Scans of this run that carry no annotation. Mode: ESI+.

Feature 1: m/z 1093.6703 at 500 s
1093.6709 999
921.5645 759
749.4456 577
577.3302 557
589.3306 448
661.3517 405
249.1085 341
575.3521 324
645.3632 322
659.3777 318
922.5577 308
393.2220 307
307.1508 270
477.2414 270
461.2505 237
750.4611 234
405.2272 232
787.4455 224

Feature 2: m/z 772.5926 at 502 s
184.0740 999
300.2885 267
275.2407 199
257.2254 185
292.2665 153
574.5187 121
274.2512 89
280.2610 89
138.0932 78
592.5292 77
310.2725 69
145.1011 66
301.2877 58
556.5003 52
185.0773 50
247.2433 50
293.2694 48
276.2461 45

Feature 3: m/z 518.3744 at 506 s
361.1911 999
417.2546 331
305.1292 330
362.1948 213
473.3178 100
418.2560 93
249.0665 70

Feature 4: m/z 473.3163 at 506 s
361.1914 999
305.1298 857
249.0670 386
362.1938 210
306.1312 197
417.2552 89
250.0704 59

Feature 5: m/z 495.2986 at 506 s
495.2981 999
109.1008 49
135.1195 36
208.1411 32
137.1001 31
95.0902 30
187.8668 30
242.2779 29
269.2990 29
492.5594 28
147.0876 28
215.1348 28
326.3729 27
175.0677 25
175.1448 25
239.1160 24
493.2475 24
263.2361 24

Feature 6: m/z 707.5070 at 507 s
447.2349 999
577.3702 504
448.2385 292
559.3585 188
578.3785 159
435.2374 145
207.1002 123
707.5056 103
263.1248 91
377.1919 81
560.3624 69
449.2416 67
335.1440 52
319.2263 50

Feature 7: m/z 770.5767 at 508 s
184.0737 999
138.0941 420
420.3486 308
290.2447 270
438.3533 184
273.2245 183
300.2879 126
572.5016 92
126.0946 87
272.2361 81
156.1026 71
282.2762 70
421.3425 63
291.2514 62
308.2534 62
274.2260 58
200.0908 58
243.2165 56

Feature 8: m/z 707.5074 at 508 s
447.2341 999
577.3734 433
448.2357 208
578.3748 182
559.3584 145
207.0998 115
263.1276 103
124.0885 100
335.1470 95
435.2345 70
449.2428 65
560.3611 61
337.2339 44
423.2285 42
405.2211 41

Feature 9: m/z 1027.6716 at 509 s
1027.6724 999
629.3618 831
869.5676 677
781.4921 644
557.3437 610
335.2134 460
699.4395 441
717.4427 435
939.5738 433
941.5976 429
763.4777 427
669.3903 420
613.3699 420
942.5973 405
643.3887 375
445.2568 373
547.3262 366
571.3568 359

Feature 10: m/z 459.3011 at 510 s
291.1140 999
235.0531 992
347.1753 732
292.1168 191
348.1815 124
236.0560 111
159.0183 54
403.2399 52
147.1194 47

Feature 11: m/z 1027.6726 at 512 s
1027.6812 999
939.5887 552
853.5186 480
941.5895 465
739.4763 453
629.3758 418
317.2126 389
715.4321 384
641.3617 371
940.5808 345
335.2240 341
743.4619 330
669.3979 329
741.4307 327
867.5795 288
433.2555 287
643.3873 287
445.2604 285

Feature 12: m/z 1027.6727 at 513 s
1027.6674 999
941.6071 510
939.5844 508
629.3705 480
669.3945 459
755.4629 390
571.3580 345
265.1426 344
785.4741 338
821.5255 336
613.3723 334
335.2198 333
753.4526 327
515.2936 318
639.4036 311
641.3691 307
715.4362 298
781.4906 292

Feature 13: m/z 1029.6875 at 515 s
941.6008 999
1029.6886 719
942.5976 537
853.5119 520
335.2205 311
854.5065 282
445.2545 250
739.4763 212
923.5877 209
669.3947 208
943.5982 182
811.5641 181
571.3611 175
781.4882 174
755.4683 165
835.5011 163
627.3757 151
629.3851 149

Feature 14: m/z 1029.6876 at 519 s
1029.6882 999
941.5992 865
942.6003 468
629.3639 444
683.4460 288
335.2174 266
781.4858 251
643.3834 240
853.5096 239
557.3430 235
755.4781 215
741.4614 214
869.5760 203
701.4620 201
317.2057 200
813.4796 191
587.3529 181
717.4514 181

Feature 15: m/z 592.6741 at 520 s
592.6736 999
590.6632 47
317.2102 21
284.3268 15
310.3059 14
199.1486 13
155.1060 13
381.2243 12
133.0734 11
289.1780 11
312.3175 10
270.3130 10
165.0985 10
340.3588 9
370.3606 9
295.1435 9
282.2608 9
330.2160 9

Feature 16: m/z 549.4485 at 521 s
549.4472 999
296.3296 128
391.2026 98
447.2758 56
363.1766 52
267.2709 50
284.3328 33
296.2522 29
364.1825 29
298.3534 27
503.3250 25
307.1068 24
356.3866 21
191.1092 17
338.3756 16
109.1007 16
534.6036 16
104.1104 15

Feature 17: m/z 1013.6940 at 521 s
925.6093 999
1013.6930 754
926.6001 520
1011.6736 272
317.2043 258
739.4744 250
853.5793 247
741.4898 242
781.4919 227
333.2016 205
908.5897 204
335.2150 203
837.5235 199
741.4440 186
773.4855 183
927.6118 179
573.3483 174
615.3829 173

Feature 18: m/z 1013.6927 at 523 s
1013.6967 999
925.6011 937
926.6070 619
701.4574 332
741.4918 301
853.5759 299
781.4831 270
629.3632 256
927.6077 252
685.4562 246
335.2188 223
739.4742 221
837.5146 213
765.4891 205
869.5899 201
683.4515 195
851.5973 190
715.4713 189

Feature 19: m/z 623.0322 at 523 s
540.0059 999
623.0317 905
477.9883 392
558.0167 353
475.9936 246
393.9704 238
455.9884 206
413.9760 170
415.9733 142
541.0078 128
331.9529 124
289.9439 81
351.9577 71
457.9817 66
353.9554 59
291.9411 53
373.9636 53
287.9469 53

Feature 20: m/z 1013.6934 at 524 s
1013.6851 999
925.5934 737
685.4607 373
741.4814 368
701.4587 347
926.5986 306
853.5810 302
335.2163 300
837.5106 299
867.5825 291
781.4868 275
629.3706 265
923.5797 262
924.5955 233
765.4807 228
885.5707 224
797.4900 213
756.4778 208

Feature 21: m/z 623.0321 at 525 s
540.0061 999
623.0325 959
477.9890 420
558.0161 360
393.9693 239
475.9929 215
455.9861 181
415.9716 134
413.9739 131
541.0100 125
331.9528 121
351.9608 93
289.9418 80
457.9811 75
478.9862 51
287.9480 50
353.9550 48
373.9643 41

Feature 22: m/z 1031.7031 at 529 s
1031.7024 999
943.6142 807
944.6193 513
783.4989 253
945.6241 158
741.4619 156
755.4654 152
629.3661 152
871.5876 149
405.2242 140
589.3602 135
717.4555 133
699.4541 125
587.3448 116
505.2769 115
335.2174 112
925.6121 112
784.5060 110

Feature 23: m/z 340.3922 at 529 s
340.3925 999
338.3413 67
284.2926 20
95.0841 14
279.2627 14
225.1180 14
215.2171 13
239.1254 12
263.1691 12
142.1258 12
324.3297 12
280.3172 11
96.0918 10

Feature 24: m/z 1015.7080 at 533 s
1015.7121 999
927.6174 460
928.6244 267
783.5074 191
715.4666 185
702.4513 178
1013.7068 177
871.5896 168
629.3658 151
885.5739 151
925.6073 150
351.2114 147
701.4586 147
797.4872 147
869.6231 145
781.4932 143
855.5950 140
557.3456 139

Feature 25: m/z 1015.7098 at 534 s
1015.7047 999
927.6183 483
1013.6903 397
928.6208 341
855.5858 297
885.5790 261
629.3715 213
773.4843 213
755.4657 213
925.5980 211
781.4788 198
335.2143 191
589.3369 189
886.5724 189
725.4576 187
797.4778 180
727.4690 153
926.6119 151

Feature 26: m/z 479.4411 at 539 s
479.4406 999
328.3590 203
193.0878 175
228.2489 149
228.2749 149
477.2994 139
309.1106 130
405.3426 130
477.3474 128
185.1380 122

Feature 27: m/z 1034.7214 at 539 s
1034.7328 999
903.5759 356
449.2519 256
589.3461 246
873.6186 238
813.5800 234
405.2257 206
1031.6992 193
319.2238 192
265.1396 186
336.1560 184
874.6031 184
859.5871 184
704.4765 177
365.2293 176
477.2433 175
195.0663 174
631.3754 173

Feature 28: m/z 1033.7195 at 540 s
1033.7162 999
903.5770 303
589.3346 268
769.4869 268
617.3591 240
770.4908 236
743.4798 173
904.5840 151
405.2312 150
603.3591 148
873.6133 146
445.2546 138
281.1362 135
477.2471 131
757.4887 131
335.2173 129
447.2297 123
545.3424 122

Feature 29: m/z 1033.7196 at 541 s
1033.7238 999
743.4753 390
903.5796 370
873.6072 279
904.5867 263
589.3399 192
739.4695 146
874.6213 143
617.3636 137
769.4897 132
590.3293 132
771.4946 131
601.3325 130
631.3745 124
741.4821 118
1031.7026 117
389.2274 113
905.5842 111

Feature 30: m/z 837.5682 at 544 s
567.4188 999
568.4209 457
771.5704 171
772.5761 147
804.5864 117
361.2541 111
219.1762 106
804.5688 99
509.3451 85
837.5726 85
805.5776 81
583.4076 75
510.3500 66
715.5140 58
363.2682 57
511.3586 57
217.1578 56
379.2629 51

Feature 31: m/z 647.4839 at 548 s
559.3950 999
560.4018 379
223.1286 329
647.4810 285
209.1163 283
247.1307 277
407.2787 271
629.4727 234
335.2187 232
139.0382 213
317.2107 183
211.0544 181
336.2550 171
259.2079 163
518.3901 155
391.2419 149
463.3325 145
335.2444 117

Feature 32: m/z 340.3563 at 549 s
340.3563 999
338.3412 13
172.1700 8
270.2812 5

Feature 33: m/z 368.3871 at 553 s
368.3873 999
312.3204 167
130.1615 125
256.2660 49
366.3734 29
131.1635 27
313.3311 26
282.2677 17
284.3221 15
284.2911 15
130.1206 12
102.0948 12
144.1351 11
175.0774 11
210.1218 11
128.1375 10
109.1040 10
221.0845 10

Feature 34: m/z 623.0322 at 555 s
540.0062 999
623.0305 919
477.9901 384
558.0159 322
393.9681 227
475.9941 226
455.9879 195
415.9731 138
413.9763 126
331.9534 101
541.0067 80
351.9595 77
289.9410 69
457.9817 68
478.9835 51
352.9445 50
373.9638 47
329.9601 44

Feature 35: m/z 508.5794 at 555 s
508.5799 999
356.3898 54
284.3312 19
285.3361 19
256.3037 14
296.2935 13
357.3919 11
157.1055 11
339.3876 11
270.3060 10
314.3026 10
461.3790 9
267.0584 9
151.0732 8
151.0972 8
424.3194 8
135.1152 8
133.1015 8

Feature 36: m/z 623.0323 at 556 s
540.0056 999
623.0330 912
477.9884 454
558.0169 306
475.9922 243
455.9851 229
393.9699 221
413.9774 137
331.9525 127
415.9733 126
541.0092 119
351.9609 97
457.9803 65
289.9409 60
353.9533 59
333.9470 55
478.9850 51
620.7072 49

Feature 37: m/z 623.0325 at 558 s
623.0319 999
540.0055 931
477.9881 348
558.0175 346
475.9940 214
455.9862 178
393.9684 168
415.9710 141
541.0078 114
413.9747 101
331.9526 99
289.9433 88
351.9607 83
457.9795 63
353.9552 58
291.9374 44
269.9359 42
478.9901 41

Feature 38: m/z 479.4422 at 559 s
479.4443 999
97.1037 214
165.0879 125
270.3105 124
107.0889 119
356.3844 116
389.2658 116
455.9422 103
201.1195 99
149.1378 96
215.0730 93
159.1178 90
210.2322 90
109.1011 85
195.1631 85
252.0540 84
335.2675 84
354.3708 84

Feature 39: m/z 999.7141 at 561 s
911.6282 999
912.6182 697
999.7131 456
823.5374 455
781.4803 398
893.6105 367
782.4897 320
727.5161 279
463.2642 273
445.2534 271
739.4709 259
181.0462 239
335.2159 237
557.3408 228
629.3608 227
195.0652 223
317.2097 223
353.1548 215

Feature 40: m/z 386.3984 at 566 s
300.3250 999
284.3305 809
282.3171 674
285.3345 235
338.3732 139
368.3865 133
301.3272 131
369.3845 110
283.3158 68
298.3154 62
170.1914 45
384.3854 44
109.0760 42
179.1074 40

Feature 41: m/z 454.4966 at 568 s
300.3255 999
301.3315 174
452.5157 160
282.3144 48

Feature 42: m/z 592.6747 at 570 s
592.6737 999
310.3074 309
327.3378 67
311.3120 65
309.3279 61
590.6666 37
356.3866 26
284.3289 17
109.1049 17
340.4064 16
338.3346 15

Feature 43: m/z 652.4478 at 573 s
495.2654 999
551.3261 572
439.2038 444
607.3868 300
552.3334 258
496.2680 254
497.2657 105
608.4068 101
383.1418 98
181.1573 91
384.1434 81
440.2003 79
407.3499 65
650.4711 65
191.1757 60
650.6786 57
649.5002 56
163.1418 56

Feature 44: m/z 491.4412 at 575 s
491.4409 999
489.4313 199
488.3661 48
318.7905 45
237.8839 44
98.0624 43
204.1105 41
434.3508 41
151.0824 40
489.3048 40
277.0511 38
307.7951 38
135.1186 37
242.2833 34
155.1115 31
367.4054 31

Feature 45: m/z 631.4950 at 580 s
474.3124 999
530.3734 585
586.4360 361
531.3782 273
475.3161 251
418.2485 186
587.4432 118
419.2521 79
532.3806 56
476.3213 42

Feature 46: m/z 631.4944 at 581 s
474.3123 999
530.3757 631
586.4387 379
475.3142 297
418.2489 247
531.3788 232
587.4412 185
419.2550 76
476.3199 52
532.3785 51
362.1895 44

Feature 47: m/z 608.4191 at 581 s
608.4180 999
606.6534 109
590.6652 16
282.3171 14
284.3352 13
323.3289 12
97.1072 12
252.1985 11
267.2695 11
297.1833 11
352.3857 10
152.0835 10
590.6273 10
282.2641 10
199.1813 10
353.2264 10
321.2648 10
531.4334 10

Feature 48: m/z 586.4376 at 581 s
474.3122 999
418.2504 360
530.3755 341
475.3142 236
362.1861 203
419.2510 110
531.3831 80
306.1247 62
282.1595 46

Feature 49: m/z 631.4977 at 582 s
474.3105 999
530.3716 522
418.2504 316
586.4296 272
475.3157 163
587.4332 148
362.1871 108
531.3666 88
629.5564 73
195.1002 69
321.2156 65
303.1858 50
419.2632 48
299.0652 47
476.3236 45
284.1876 44
185.1379 44
204.1783 44

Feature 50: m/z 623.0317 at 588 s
540.0060 999
623.0302 824
477.9884 424
558.0163 331
475.9908 232
393.9725 186
455.9879 173
415.9755 147
413.9717 144
331.9516 130
541.0036 112
289.9436 93
395.9620 79
274.9376 75
620.7022 68
353.9565 66
457.9780 65
559.0233 59

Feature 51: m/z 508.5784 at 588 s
508.5788 999
356.3852 116
338.3745 44
256.2979 39
357.3933 34
109.1049 32
284.3307 25
341.2680 19
281.2956 17
254.2902 17
490.5258 17
506.5674 16
307.1517 15
307.8236 15
213.1807 14
226.2195 14
254.2519 14
272.2850 13

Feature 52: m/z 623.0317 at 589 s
540.0028 999
623.0327 871
477.9882 444
558.0168 380
475.9908 309
393.9703 267
455.9868 241
413.9766 147
415.9674 135
351.9587 120
331.9527 93
478.9896 90
541.0061 83
373.9643 80
620.7089 80
457.9836 78
289.9448 74
333.9528 66

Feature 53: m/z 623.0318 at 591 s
623.0317 999
540.0071 976
477.9893 454
558.0197 405
393.9731 300
475.9953 266
413.9749 255
455.9878 218
415.9757 195
331.9535 176
541.0062 160
351.9657 123
457.9790 108
620.7215 96
311.9500 94
289.9415 77
287.9475 67
329.9612 66

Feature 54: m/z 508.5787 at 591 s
508.5786 999
356.3905 166
256.2992 73
338.3764 50
357.3918 48
285.3412 26
300.3149 25
506.4763 24
254.2809 24
506.5698 20
263.1660 19
284.3270 19
192.1061 17
490.5114 17
279.1176 16
331.1963 15
195.1079 14
259.0486 14

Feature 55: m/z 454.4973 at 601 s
300.3254 999
301.3284 203
452.5136 118
282.3170 90

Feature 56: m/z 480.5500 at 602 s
480.5481 999
328.3562 172
329.3617 51
228.2320 48
338.3864 43
153.9806 41
284.3322 37
267.1173 36
195.1747 35
201.0124 35
356.3784 35
477.4008 35
164.9837 34
228.1405 34
417.2624 33
317.1883 32
233.1490 32
228.2609 30

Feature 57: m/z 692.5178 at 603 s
535.3348 999
591.3940 372
536.3325 307
647.4749 290
537.2930 185
592.4086 172
537.3462 148
648.4705 126
481.2411 121
593.3820 116
437.2538 113
594.3787 99
689.4426 91
649.4373 75
181.1236 73
152.0438 71
171.1115 70
137.1032 69

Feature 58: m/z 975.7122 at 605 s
975.7228 999
685.4604 608
845.5717 377
815.6116 238
686.4672 191
573.3653 175
797.5810 166
827.5607 163
847.5955 157
659.4954 153
811.5609 153
699.4903 151
501.3544 147
816.6042 147
846.5858 145
957.7103 140
829.6218 139
700.4916 133

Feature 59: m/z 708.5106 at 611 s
551.3281 999
607.3887 874
495.2640 812
663.4518 579
552.3317 383
608.3937 312
664.4584 264
496.2693 238
439.2013 157
609.3976 88
553.3341 71
665.4575 61
497.2682 54
440.2074 45

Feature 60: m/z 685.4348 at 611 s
685.4340 999
609.4048 6

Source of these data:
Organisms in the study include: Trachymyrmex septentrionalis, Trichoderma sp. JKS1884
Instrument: maXis
Extract: dichloromethane:methanol 2:1
Material: fungus garden
Time: day 2
Treatment: untreated (dry)
Title: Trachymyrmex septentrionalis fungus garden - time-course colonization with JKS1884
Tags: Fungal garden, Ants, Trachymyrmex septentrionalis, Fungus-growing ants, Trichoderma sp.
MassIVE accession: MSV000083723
